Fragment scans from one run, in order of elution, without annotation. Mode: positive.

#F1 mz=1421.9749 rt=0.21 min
# LOW, up to 5%
112.1296 / 150.0892 / 565.4765 / 960.0151 / 1077.9563 / 1138.5577 / 1189.9689
# MID, 5 to 25%
247.9315
# HIGH, over 25%
1421.9697

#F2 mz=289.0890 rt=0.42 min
# LOW, up to 5%
87.9766 / 90.9764 / 113.0595 / 114.0626 / 121.0644 / 166.9875 / 174.0379 / 202.9870 / 237.9082 / 247.0593 / 248.9928 / 265.9773
# HIGH, over 25%
289.0884

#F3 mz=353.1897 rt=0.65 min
# LOW, up to 5%
163.0723 / 165.0878 / 321.1652
# MID, 5 to 25%
153.0875 / 171.0984 / 195.0979 / 289.1365
# HIGH, over 25%
139.0725 / 151.0724 / 183.0987

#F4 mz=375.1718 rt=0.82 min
# LOW, up to 5%
206.0829
# MID, 5 to 25%
161.0544 / 237.1062 / 375.1727
# HIGH, over 25%
205.0806 / 249.1066

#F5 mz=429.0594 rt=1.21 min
# LOW, up to 5%
190.0165 / 227.0420 / 249.0541 / 270.0279 / 359.0902
# MID, 5 to 25%
56.9650 / 184.0279 / 244.0488 / 252.0173 / 341.0806
# HIGH, over 25%
208.0277 / 226.0382

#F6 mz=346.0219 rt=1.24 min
# LOW, up to 5%
146.1175
# MID, 5 to 25%
123.1166
# HIGH, over 25%
102.0912 / 346.0217

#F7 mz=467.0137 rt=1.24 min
# LOW, up to 5%
184.1704 / 244.9738 / 312.9884
# MID, 5 to 25%
84.0809 / 130.0263 / 156.0421 / 202.9640 / 219.9662 / 272.9638 / 288.9643 / 290.9731 / 295.0150 / 361.9952 / 364.0058 / 379.0335 / 381.0116 / 430.9937
# HIGH, over 25%
174.0522 / 203.9716 / 218.0419 / 245.9825 / 271.9615 / 289.9718 / 294.0049 / 336.0159 / 337.0221 / 363.0030 / 405.0136

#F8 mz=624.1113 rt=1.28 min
# LOW, up to 5%
190.0163 / 227.0411 / 249.0539 / 270.0294 / 299.0696 / 343.0588 / 385.0672 / 429.0604
# MID, 5 to 25%
56.9650 / 244.0487 / 252.0179 / 359.0908
# HIGH, over 25%
208.0278 / 226.0383 / 341.0799

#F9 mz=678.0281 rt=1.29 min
# LOW, up to 5%
55.9471 / 124.8563 / 126.1570 / 225.0018
# MID, 5 to 25%
296.9590 / 297.9674 / 310.9783 / 357.0220 / 361.1394 / 369.9939 / 387.9996 / 390.0080 / 438.9890 / 444.9974 / 482.9818 / 503.0453 / 669.0258
# HIGH, over 25%
328.9890 / 346.9980 / 370.9995 / 389.0112 / 413.0096 / 414.9916 / 431.0208 / 456.9979 / 500.9892

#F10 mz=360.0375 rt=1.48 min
# LOW, up to 5%
116.1069 / 123.1164 / 151.0722 / 165.0876 / 216.1221 / 327.0486
# MID, 5 to 25%
257.0887
# HIGH, over 25%
360.0371

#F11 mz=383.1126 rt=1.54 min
# LOW, up to 5%
172.0753 / 181.0822 / 247.0217 / 271.0198 / 317.0456 / 321.0388
# MID, 5 to 25%
130.0646 / 139.0726 / 151.0726 / 169.0832 / 183.0988 / 190.0858 / 195.0988 / 259.0204 / 290.0346 / 291.0281 / 292.9706 / 302.0343 / 303.0285 / 320.0452 / 336.9598 / 337.0654
# HIGH, over 25%
289.0312 / 301.0311 / 319.0394

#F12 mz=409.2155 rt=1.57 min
# MID, 5 to 25%
74.0963 / 165.0879 / 183.0986 / 197.1142
# HIGH, over 25%
151.0724 / 195.0987 / 227.1246

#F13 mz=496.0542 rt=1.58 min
# MID, 5 to 25%
203.0011 / 257.0333 / 284.0153 / 301.0220 / 306.0284 / 411.0384
# HIGH, over 25%
221.0117 / 239.0224 / 265.0012 / 283.0120 / 455.0275 / 473.0379

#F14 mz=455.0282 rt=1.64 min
# MID, 5 to 25%
195.0993 / 203.0010 / 222.0156 / 257.0325 / 265.0011 / 284.0157 / 301.0226 / 301.1403 / 414.2687 / 455.0260
# HIGH, over 25%
221.0116 / 239.0224 / 283.0120 / 413.2661

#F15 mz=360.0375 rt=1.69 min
# LOW, up to 5%
116.1067 / 216.1232
# MID, 5 to 25%
257.0887
# HIGH, over 25%
360.0372

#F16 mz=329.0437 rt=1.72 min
# LOW, up to 5%
184.9907 / 196.0957 / 226.9816 / 232.0519 / 244.0288 / 288.0178 / 329.0446
# MID, 5 to 25%
203.0012 / 226.8937 / 257.0320 / 264.8719 / 282.8837 / 284.0155 / 306.0285
# HIGH, over 25%
221.0117 / 239.0223 / 265.0013 / 283.0121 / 301.0226

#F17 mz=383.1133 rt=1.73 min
# LOW, up to 5%
118.0650 / 139.0728 / 148.0755 / 271.0213 / 283.0203 / 317.0453 / 329.0445 / 338.0564 / 354.9697
# MID, 5 to 25%
130.0651 / 151.0725 / 183.0994 / 190.0855 / 247.0214 / 259.0211 / 290.0348 / 291.0285 / 303.0280 / 320.0453 / 321.0396 / 336.9602 / 337.0512
# HIGH, over 25%
289.0315 / 301.0313 / 302.0345 / 319.0416

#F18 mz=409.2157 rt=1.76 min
# LOW, up to 5%
70.0628 / 196.1014
# MID, 5 to 25%
74.0963 / 183.0987 / 197.1142
# HIGH, over 25%
151.0724 / 165.0880 / 195.0986 / 227.1246

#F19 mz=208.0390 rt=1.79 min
# LOW, up to 5%
147.0433 / 148.0391 / 162.0910 / 166.0859 / 167.0118 / 184.9691 / 185.9865 / 190.0487
# MID, 5 to 25%
102.9701 / 120.0804 / 120.9806 / 125.9859 / 162.0069 / 167.1061 / 172.0390
# HIGH, over 25%
84.9595 / 143.9965 / 149.0230

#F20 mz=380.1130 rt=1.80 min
# LOW, up to 5%
130.0652 / 178.0416 / 245.0242 / 269.0238
# MID, 5 to 25%
190.0860 / 257.0237 / 288.0373 / 300.0367 / 335.0550 / 380.1116
# HIGH, over 25%
287.0342 / 299.0342 / 317.0445

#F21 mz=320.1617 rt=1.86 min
# LOW, up to 5%
81.0695 / 231.0003 / 290.0348 / 297.9758 / 302.0332
# MID, 5 to 25%
123.1167
# HIGH, over 25%
120.0573 / 320.1615

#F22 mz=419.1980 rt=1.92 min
# MID, 5 to 25%
161.0548 / 237.1066 / 250.1090
# HIGH, over 25%
205.0806 / 249.1067 / 419.1982

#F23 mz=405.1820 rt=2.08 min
# LOW, up to 5%
75.9272 / 79.0544 / 94.9566 / 112.0821 / 252.1801 / 344.8311
# MID, 5 to 25%
237.1063 / 308.9947 / 336.9880 / 344.1474 / 364.9840 / 382.9953
# HIGH, over 25%
161.0543 / 173.0542 / 205.0806 / 249.1065 / 343.1452 / 375.1720

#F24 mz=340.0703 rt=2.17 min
# MID, 5 to 25%
103.0607 / 193.0494 / 205.0489 / 205.0854 / 213.0059 / 215.0698 / 235.0272 / 253.0376 / 259.0601 / 277.0691 / 279.0858 / 287.0551 / 294.0653 / 295.0797 / 299.0429 / 306.0682
# HIGH, over 25%
207.0326 / 217.0854 / 221.0437 / 225.0426 / 233.0800 / 243.0655 / 246.0515 / 249.0384 / 261.0754 / 271.0489 / 281.0327 / 305.0647

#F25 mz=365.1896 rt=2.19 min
# LOW, up to 5%
81.0697 / 121.0606 / 145.0491 / 153.0881 / 163.0726
# MID, 5 to 25%
122.0542 / 123.1165 / 139.0726 / 165.0880 / 227.1245 / 365.1924
# HIGH, over 25%
120.0572 / 151.0724 / 183.0985 / 195.0986

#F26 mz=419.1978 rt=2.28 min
# LOW, up to 5%
193.0806
# MID, 5 to 25%
161.0543 / 237.1066 / 250.1091 / 419.1975
# HIGH, over 25%
205.0805 / 249.1066

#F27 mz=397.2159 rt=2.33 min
# LOW, up to 5%
171.0987 / 196.1015
# MID, 5 to 25%
139.0724 / 141.0881 / 163.0726 / 181.0826
# HIGH, over 25%
151.0724 / 153.0880 / 165.0880 / 183.0985 / 195.0986 / 227.1248 / 333.1634

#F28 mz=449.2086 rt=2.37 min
# MID, 5 to 25%
161.0544 / 173.0543 / 217.0803 / 237.1063 / 355.1449 / 388.1731
# HIGH, over 25%
205.0805 / 249.1066 / 387.1713 / 419.1978

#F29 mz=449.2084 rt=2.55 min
# LOW, up to 5%
231.0647 / 355.1440 / 420.2008
# MID, 5 to 25%
161.0544 / 173.0543 / 217.0805 / 237.1068 / 250.1097 / 388.1733
# HIGH, over 25%
205.0805 / 249.1066 / 387.1715 / 419.1976

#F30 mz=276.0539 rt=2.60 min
# LOW, up to 5%
163.0724 / 183.0325 / 272.0518
# MID, 5 to 25%
174.0038 / 186.0579 / 201.0431 / 201.9985 / 209.0481 / 230.0840 / 235.0267 / 254.0411 / 276.0537
# HIGH, over 25%
253.0378 / 271.0484

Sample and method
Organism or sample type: Alternaria
Instrument: Q Exactive
Preparation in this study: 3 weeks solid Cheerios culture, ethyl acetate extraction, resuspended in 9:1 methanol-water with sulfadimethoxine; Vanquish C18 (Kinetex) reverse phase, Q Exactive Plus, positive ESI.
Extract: ethyl acetate
Method: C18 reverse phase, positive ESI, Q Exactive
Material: fungal culture extract
Time: 3 weeks
Project: Chemical and Genetic Fungal Diversity
Tags: LCMS, ALTERNARIA
